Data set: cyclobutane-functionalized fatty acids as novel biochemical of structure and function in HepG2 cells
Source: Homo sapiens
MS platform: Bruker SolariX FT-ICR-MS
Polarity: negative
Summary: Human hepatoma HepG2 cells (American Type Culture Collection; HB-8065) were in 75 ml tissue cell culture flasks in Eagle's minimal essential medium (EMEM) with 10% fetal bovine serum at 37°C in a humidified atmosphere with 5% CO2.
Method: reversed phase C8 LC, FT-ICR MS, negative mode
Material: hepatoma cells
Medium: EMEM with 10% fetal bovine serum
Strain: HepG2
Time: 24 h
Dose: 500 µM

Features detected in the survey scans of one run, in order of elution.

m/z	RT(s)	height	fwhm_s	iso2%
827.083	35	1.2e5	10	-
827.082	56	9.8e4	5	-
671.067	69	9.7e4	16	-
827.084	72	9.7e4	11	-
827.082	102	8.3e4	7	-
671.067	128	9.5e4	17	-
671.066	136	8.3e4	5	-
650.414	162	6.9e4	5	-
578.858	166	1.1e5	6	-
671.067	179	1.3e5	31	-
827.081	189	1.4e5	15	-
671.067	196	8.5e4	6	-
649.711	226	6.5e4	6	-
827.082	228	9.9e4	4	-
649.576	239	7.7e4	5	-
650.602	252	7.3e4	8	-
650.131	257	7.7e4	5	-
650.173	273	6.4e4	7	-
671.067	287	9.2e4	25	-
827.082	290	1.3e5	58	-
827.081	308	1.5e5	34	-
671.067	317	1.1e5	23	-
671.067	329	9.8e4	5	-
827.082	355	1.1e5	30	-
671.067	359	1.0e5	29	-
827.081	385	1.2e5	10	-
650.260	393	8.0e4	8	-
827.083	404	7.8e4	13	-
671.067	428	1.2e5	33	-
827.081	436	1.2e5	27	-
671.067	478	8.9e4	9	-
981.098	479	1.3e5	11	-
671.067	492	1.1e5	15	-
671.067	517	1.1e5	16	-
671.067	544	1.0e5	12	-
651.204	551	7.6e4	9	-
827.082	569	1.2e5	64	-
671.067	582	1.0e5	25	-
828.084	610	7.4e4	5	-
671.067	611	1.3e5	38	-
